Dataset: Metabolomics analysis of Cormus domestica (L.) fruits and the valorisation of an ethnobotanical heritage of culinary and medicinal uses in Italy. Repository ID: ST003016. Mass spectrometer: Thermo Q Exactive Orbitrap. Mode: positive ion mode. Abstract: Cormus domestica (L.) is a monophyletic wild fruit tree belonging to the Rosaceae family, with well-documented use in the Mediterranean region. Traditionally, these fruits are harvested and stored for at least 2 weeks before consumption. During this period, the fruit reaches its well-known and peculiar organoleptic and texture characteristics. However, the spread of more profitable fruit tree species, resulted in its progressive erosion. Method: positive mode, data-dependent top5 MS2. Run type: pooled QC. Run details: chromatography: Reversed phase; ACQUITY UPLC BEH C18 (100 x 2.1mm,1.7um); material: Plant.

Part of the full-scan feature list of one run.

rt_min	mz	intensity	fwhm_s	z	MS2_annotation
9.11	511.3391	2.8e7	4	1
9.11	489.3571	9.2e6	3	1
9.11	471.3465	7.3e6	3	1
9.14	116.9858	4.6e7	14	-
9.15	235.1691	1.9e7	4	1	C15H23O2+
9.18	348.3258	7.1e6	4	-	C23H42NO+
9.19	511.3391	1.2e7	3	1
9.19	299.1616	8.3e6	3	1
9.19	277.1797	7.8e6	3	1
9.25	116.9858	4.6e7	5	-
9.26	345.2035	1.5e7	3	1
9.26	323.2215	1.1e7	3	-	C19H31O4+
9.26	343.2953	7.2e6	4	1	Lauramidopropyl betaine, C19H38N2O3 [M+H]+
9.27	511.3391	8.2e6	4	1
9.29	335.2192	2.4e7	5	1
9.35	365.1358	1.8e7	4	1
9.37	509.3235	7.8e6	3	1
9.39	289.1773	1.5e7	3	1
9.39	249.1847	1.5e7	4	1
9.41	242.2841	2.0e7	4	1	C16H36N+
9.45	301.1410	2.0e8	3	1
9.45	279.1592	6.9e7	3	1
9.45	149.0232	3.0e7	3	1
9.45	163.0388	8.0e6	3	-
9.46	291.2294	2.1e7	3	1
9.46	228.2684	1.5e7	3	1	C15H34N+
9.46	269.2474	1.1e7	3	1	C17H33O2+
9.46	348.3258	8.6e6	4	1
9.47	116.9858	5.2e7	23	-
9.47	345.2034	1.5e7	3	1
9.47	305.2109	8.2e6	3	1	C19H29O3+
9.49	258.2791	2.6e8	3	1
9.49	289.1538	1.9e7	4	1
9.49	267.1718	1.3e7	4	1
9.49	335.1251	8.6e6	3	1
9.49	515.5507	7.7e6	3	-
9.51	316.2845	2.8e7	4	1
9.51	281.1722	9.8e6	4	1
9.53	301.1410	2.9e8	3	1
9.53	279.1592	1.0e8	3	1
9.53	149.0232	5.9e7	3	1
9.53	205.0858	2.1e7	3	1
9.53	163.0388	1.8e7	3	1
9.53	579.2925	1.7e7	3	1
9.53	181.0493	1.6e7	3	1
9.54	273.1836	1.0e7	7	1
9.59	383.2037	2.6e7	4	1
9.61	332.3310	7.4e8	3	1	C23H42N [M]+
9.61	295.1668	1.2e7	3	1
9.62	200.2007	8.3e6	3	-
9.63	293.2086	9.0e6	3	1
9.70	116.9858	5.0e7	4	-
9.73	318.3002	2.5e7	3	1
9.73	321.2399	8.5e6	4	1
9.73	340.2820	7.6e6	3	1
9.75	326.3782	5.3e7	3	1	C22H48N [M]+
9.75	295.1881	4.9e7	4	1
9.75	315.1929	7.8e6	3	-
9.77	273.2060	2.2e7	3	1	C15H29O4+
9.78	317.2088	4.8e7	3	1
9.78	295.2267	3.7e7	3	1
9.78	269.2087	9.0e6	3	1
9.78	277.2162	8.3e6	3	1	C18H29O2+
9.81	199.1691	1.0e7	4	1	C12H23O2+
9.82	284.3313	7.6e7	4	1	C19H42N+
9.82	309.2037	4.8e7	3	1
9.82	226.2165	3.0e7	3	-	C14H28NO+
9.82	248.1985	2.8e7	4	-
9.85	319.2245	5.9e7	3	1
9.85	279.2320	3.8e7	3	1
9.89	425.2146	9.7e7	3	1
9.89	403.2325	2.8e7	2	1
9.91	361.2350	1.0e8	3	1
9.91	116.9858	5.5e7	19	-
9.91	356.2793	1.7e7	3	1
9.91	286.3103	1.3e7	3	1
9.91	227.1276	8.1e6	3	-	C12H19O4+
9.93	405.2612	2.8e8	3	1
9.93	400.3056	3.3e7	3	1
9.93	383.2790	2.2e7	3	1
9.94	449.2875	3.7e8	3	1
9.94	444.3319	9.2e7	3	1
9.94	427.3052	3.2e7	4	1
9.95	493.3137	4.1e8	3	1
9.95	488.3580	1.1e8	3	1
9.95	471.3314	4.4e7	3	1
9.96	537.3400	3.1e8	3	1
9.96	581.3661	2.5e8	4	1	C30H54NaO9+
9.96	576.4105	1.5e8	4	1
9.96	532.3843	1.4e8	3	1
9.96	515.3575	4.3e7	3	1
9.96	299.1690	9.0e6	3	2
9.96	277.1558	8.1e6	3	2
9.97	625.3921	2.2e8	3	1	C32H58NaO10+
9.97	669.4181	1.7e8	4	1	C34H62NaO11+
9.97	620.4366	1.3e8	3	1	C32H62NO10+
9.97	664.4626	9.8e7	4	1	C34H66NO11+
9.97	603.4098	4.2e7	3	1
9.97	559.3836	4.0e7	4	1
9.97	647.4359	3.0e7	3	1
9.97	329.2084	1.4e7	3	1
9.97	321.1820	8.9e6	3	2
9.99	713.4443	1.1e8	3	1
9.99	757.4704	7.1e7	3	1
9.99	708.4888	6.4e7	3	1
9.99	390.2297	4.2e7	4	2
9.99	752.5150	4.1e7	3	1
9.99	801.4965	3.9e7	3	1
9.99	796.5411	2.2e7	4	1	C40H78NO14+
9.99	691.4623	2.1e7	3	1
9.99	845.5223	1.6e7	4	1
9.99	368.2166	1.5e7	3	2
9.99	735.4884	1.4e7	3	1
9.99	387.7521	1.0e7	4	2
9.99	779.5146	8.6e6	3	-
10.00	412.2429	5.2e7	4	2
10.00	434.2560	5.0e7	3	2
10.00	456.2690	3.5e7	3	2
10.00	431.7783	3.0e7	3	2
10.00	409.7651	2.8e7	4	2
10.00	453.7913	2.6e7	3	2
10.00	478.2821	2.2e7	3	2
10.00	475.8044	1.6e7	3	2
10.00	500.2951	1.2e7	3	2
10.00	840.5671	1.1e7	4	1
10.00	497.8176	1.0e7	3	2
10.04	495.3438	1.2e7	4	1
10.09	116.9858	5.5e7	5	-
10.12	333.2761	1.4e7	3	1
10.21	228.2321	1.7e8	3	1
10.21	250.2140	1.2e8	3	1
10.23	116.9858	5.8e7	6	-
10.23	495.3442	3.5e7	3	1
10.23	473.3621	8.6e6	3	1
10.24	300.2298	1.0e8	6	1
10.25	278.2479	4.6e7	6	1	C18H32NO+
10.28	388.3935	2.4e7	3	1
10.28	477.3335	2.1e7	3	1
10.28	365.2659	9.2e6	7	1
10.29	385.2920	1.1e7	6	1
10.29	341.2659	8.3e6	5	1
10.31	429.3183	1.1e7	5	1
10.33	276.2297	5.0e8	3	1
10.33	254.2477	4.4e8	3	1	C16H32NO+
10.33	338.1999	1.5e7	3	1
10.33	529.4700	1.2e7	3	1
10.34	104.1069	4.9e7	3	1	C5H14NO+
10.34	520.3395	2.9e7	3	1	LPC 18:2, C26H50NO7P [M+H]+
10.34	542.3213	1.9e7	3	-
10.34	279.6468	8.4e6	3	-
10.36	478.2925	9.4e6	3	-
10.37	242.2477	4.1e7	3	1
10.37	264.2298	3.3e7	3	1
10.37	333.2398	1.3e7	8	1
10.38	425.2871	1.7e7	3	1
10.38	367.2816	7.7e6	7	1
10.41	297.2399	1.8e7	3	1
10.41	335.2554	1.4e7	4	1
10.42	341.2660	1.3e7	3	1
10.42	385.2920	1.1e7	3	1
10.42	429.3183	8.7e6	3	1
10.44	242.2476	1.7e7	2	1
10.44	264.2297	1.5e7	2	-
10.46	337.2346	1.4e7	6	1
10.48	302.2453	9.3e8	3	1
10.48	280.2635	5.8e8	3	1	C18H34NO+
10.48	263.2368	3.0e7	3	1	C18H31O+
10.48	364.2156	2.2e7	3	1
10.48	370.2325	1.3e7	3	1
10.48	325.3210	1.2e7	3	1
10.48	581.5013	9.4e6	2	1	C36H66N2NaO2+
10.48	318.2192	9.3e6	4	1
10.49	311.2554	1.1e7	5	1
10.50	399.3078	2.3e7	6	1
10.50	355.2817	2.2e7	5	1
10.52	104.1069	5.6e7	3	1
10.52	496.3395	2.9e7	3	-	LPC 16:0, C24H50NO7P [M+H]+
10.52	518.3214	2.1e7	2	-	LPC 16:0, C24H50NO7P [M+Na]+
10.52	443.3340	1.9e7	6	1
10.52	487.3601	1.0e7	6	1
10.53	454.2924	1.3e7	3	-	LPE 16:0, C21H44NO7P [M+H]+
10.53	377.2660	1.2e7	3	-
10.53	476.2744	7.3e6	2	-	LPE 16:0, C21H44NO7P [M+Na]+
10.54	290.2455	9.4e7	3	1
10.54	268.2635	7.7e7	3	1	C17H34NO+
10.54	337.2711	9.0e6	3	1
10.56	116.9858	6.0e7	19	-
10.58	375.3230	9.2e6	3	1
10.60	377.2660	2.5e7	3	1
10.64	116.9858	6.0e7	4	-
10.64	87.0804	3.1e7	31	-	C5H11O+
10.64	439.3566	1.0e7	5	1
10.64	328.2608	8.0e6	6	1
10.65	278.2453	3.4e8	3	1
10.65	256.2633	3.0e8	3	1	Palmitamide, C16H33NO [M+H]+
10.65	340.2155	8.2e6	4	-
10.66	335.2553	1.1e7	3	1
10.69	90.9765	1.3e7	43	-
10.70	369.2970	1.1e7	5	1
10.70	413.3233	9.6e6	6	1
10.70	457.3494	8.4e6	6	1
10.73	304.2608	2.8e9	3	1
10.73	282.2790	2.5e9	3	1
10.73	563.5506	2.5e8	3	1	C36H71N2O2+
10.73	585.5324	1.4e8	3	1	C36H70N2NaO2+
10.73	366.2311	3.6e7	3	1
10.73	372.2480	3.1e7	3	1
10.73	327.3364	2.2e7	3	1
10.73	265.2523	2.0e7	3	1	C18H33O+
10.73	320.2345	1.2e7	5	1
10.73	390.1975	9.3e6	3	1
10.77	353.2661	4.5e7	3	1
10.77	270.2790	3.5e7	3	1
10.77	292.2610	3.5e7	3	1
10.77	90.9765	1.4e7	3	-
10.82	379.2817	5.4e7	3	1
10.82	330.2764	1.4e7	3	1
10.84	116.9857	6.4e7	6	-
10.84	87.0803	3.7e7	7	-	C5H11O+
10.89	318.2765	1.3e7	3	1
10.93	87.0803	3.7e7	8	-	C5H11O+
10.94	494.5654	1.7e7	2	1	C34H72N+
10.97	647.5692	1.3e7	2	1
10.97	413.3022	8.6e6	5	1
11.00	306.2766	1.8e7	3	1
11.00	284.2946	1.3e7	3	1
11.04	413.2662	4.6e8	3	1
11.04	391.2844	1.7e8	3	1
11.04	450.3574	3.1e7	3	1
11.04	436.3418	2.5e7	3	1
11.04	149.0231	2.5e7	3	1
11.04	332.2921	1.0e7	3	-
11.04	481.2533	1.0e7	2	1
11.04	429.2396	1.0e7	3	1
11.04	310.3102	9.9e6	3	-
11.04	464.3730	9.0e6	3	1
11.04	163.0387	8.9e6	3	-
11.04	805.5491	8.2e6	2	-
11.04	181.0493	7.7e6	3	-
11.05	783.5741	4.7e7	3	1
11.06	393.2975	3.8e8	3	1
11.06	371.3156	1.0e8	3	1	Di(2-ethylhexyl) adipate, C22H42O4 [M+H]+
11.06	522.5968	4.6e7	3	1	C36H76N+
11.06	763.6053	2.7e7	3	1
11.06	388.3419	1.3e7	3	1	C22H46NO4+
11.06	416.3730	1.3e7	3	1
11.06	461.2846	7.1e6	3	-
11.09	381.2973	1.1e7	3	1
11.11	87.0804	4.9e7	11	-	C5H11O+
11.11	471.2714	2.8e7	3	1	C26H40NaO6+
11.11	449.2892	7.6e6	3	1	C26H41O6+
11.17	550.6281	3.5e7	3	1
11.18	116.9858	7.3e7	19	-
11.19	149.0120	9.0e7	29	-
11.19	90.9765	2.1e7	25	-
11.22	87.0804	4.7e7	4	-	C5H11O+
11.23	116.9858	7.2e7	5	-
11.27	419.3147	8.2e6	6	1	C26H43O4+
11.30	441.2971	2.9e7	8	1
11.31	360.3235	4.0e7	2	1
11.31	338.3414	1.7e7	2	1
11.42	116.9858	8.0e7	10	-
11.42	87.0804	5.3e7	3	-
11.44	90.9765	2.5e7	18	-
11.50	449.3599	5.9e7	3	1
11.50	427.3778	7.3e6	3	1	C26H51O4+
11.51	116.9858	7.7e7	5	-
11.60	87.0804	5.4e7	12	-	C5H11O+
11.60	469.3647	9.7e6	2	-
11.64	90.9765	2.6e7	10	-
11.72	203.0525	9.6e7	189	1
11.75	116.9858	8.7e7	7	-
11.81	87.0804	4.7e7	6	-	C5H11O+
11.84	185.0419	1.1e7	193	-
11.85	133.0344	5.4e7	49	-
11.88	205.0681	1.8e7	184	-
11.93	116.9858	9.0e7	13	-
11.93	90.9765	2.8e7	27	-
11.97	87.0804	5.8e7	12	-	C5H11O+
12.03	569.3816	1.6e8	4	1
12.03	606.4723	7.7e6	4	1
12.04	547.3991	5.1e7	3	1
12.04	637.3682	7.3e6	3	1
12.05	497.3961	2.5e7	4	1
12.07	685.4350	1.2e7	3	1
12.09	87.0804	4.5e7	3	-	C5H11O+
12.09	90.9766	2.8e7	2	-
12.16	116.9858	9.3e7	8	-
12.16	133.0344	6.4e7	23	-
12.22	90.9766	2.9e7	7	-
12.24	87.0804	5.7e7	7	-	C5H11O+
12.32	133.0344	6.6e7	5	-
12.43	90.9765	3.0e7	17	-
12.45	116.9858	9.7e7	16	-
12.46	158.9639	1.3e7	118	-
12.50	149.0120	1.2e8	92	-
12.50	133.0344	7.2e7	11	-
12.53	301.1409	1.2e7	130	-
12.55	226.9513	2.5e7	117	-
12.58	90.9766	3.1e7	14	1
12.62	116.9858	9.9e7	7	-
12.62	133.0344	7.3e7	7	-
12.66	133.0345	7.7e7	11	-
12.66	88.1120	1.3e7	140	-
12.67	74.0963	2.4e7	124	-
12.67	102.1276	1.7e7	143	-	C6H16N+
12.70	553.4589	4.3e7	4	1
12.70	569.4326	9.1e6	4	1
12.72	615.4956	8.4e6	3	1
12.75	90.9766	3.0e7	3	-
12.80	116.9858	9.6e7	6	-
12.84	90.9766	2.9e7	9	-
12.89	149.0120	1.1e8	6	-
12.89	116.9858	1.1e8	6	-
12.96	87.0804	5.5e7	3	-	C5H11O+
12.97	288.9217	7.6e6	108	-
12.98	116.9858	1.7e8	5	-
12.98	84.9596	2.9e7	45	-
12.98	199.1303	1.0e7	85	1
12.98	220.9343	8.8e6	107	-
13.00	165.0606	1.6e7	94	1
13.01	133.0344	9.3e7	20	1
13.02	134.0352	1.3e7	82	1
13.03	172.9786	1.3e8	5	-
13.03	125.9861	1.4e7	6	1
13.03	101.0082	1.2e7	81	1
13.06	84.9596	5.8e7	4	-
13.07	116.9858	3.1e8	7	1
13.07	134.9963	3.2e7	17	1
13.07	135.0321	1.8e7	73	1
13.07	125.9861	1.5e7	9	1
13.07	163.9873	8.8e6	119	-
13.08	149.0120	3.4e8	16	1
13.08	181.0381	2.3e7	15	1
13.08	158.0123	2.0e7	15	1
13.08	166.9847	1.9e7	17	-
13.08	270.9101	1.8e7	10	1
13.08	103.0065	1.7e7	17	-
13.08	177.0068	1.3e7	14	1
13.08	167.0225	1.1e7	15	-
13.08	302.9364	1.0e7	10	-
13.08	153.0048	8.6e6	15	-
13.08	121.0170	7.7e6	17	-
13.08	265.0229	7.4e6	16	-
13.08	168.9801	7.2e6	16	-
13.10	172.9785	2.8e8	4	1
13.11	176.9742	1.1e8	13	1
13.11	140.9523	1.0e8	13	1
13.11	144.9480	3.7e7	13	-
13.11	181.9787	3.3e7	13	1
13.11	149.9526	2.1e7	12	1
13.11	175.9849	1.9e7	16	-
13.11	120.9791	1.7e7	17	1
13.11	185.9745	1.2e7	13	-
13.11	326.9029	1.1e7	9	1
13.11	330.8980	9.1e6	9	1
13.11	153.9483	8.0e6	12	-
13.11	129.9795	7.2e6	16	-
13.12	143.9502	7.9e6	12	-
13.15	87.0804	7.5e7	17	1	C5H11O+
13.15	101.0960	3.1e7	133	-	C6H13O+
13.15	75.0440	1.6e7	168	-
13.16	153.0700	1.5e7	8	1
13.18	139.0544	9.4e6	14	-
13.21	84.9596	3.3e7	4	-
13.23	73.0647	8.6e6	33	-
13.25	126.9813	6.9e7	3	-
13.29	128.9795	3.7e7	8	1
13.29	171.9790	3.1e7	8	-
13.29	135.9817	2.6e7	10	1
13.29	144.9820	1.4e7	9	1
13.29	139.9527	1.4e7	9	-
13.29	173.9772	1.4e7	8	-
13.29	94.9551	8.7e6	8	-
13.30	164.9843	5.5e7	21	-
13.30	118.9789	2.7e7	26	-
13.30	132.9581	2.3e7	28	1
13.30	151.0050	1.8e7	21	-
13.30	173.9847	1.2e7	28	-
13.32	183.0862	8.9e6	29	1	C6H15O6+
13.35	125.0388	8.6e6	22	-
13.39	136.9894	8.9e6	21	1
13.42	141.9585	8.7e6	73	-
13.44	196.0027	8.7e6	19	1
13.50	173.0287	1.9e7	31	-
13.51	163.9765	2.4e7	39	-
14.29	121.9661	8.3e6	21	-
14.39	149.9527	9.0e6	18	1
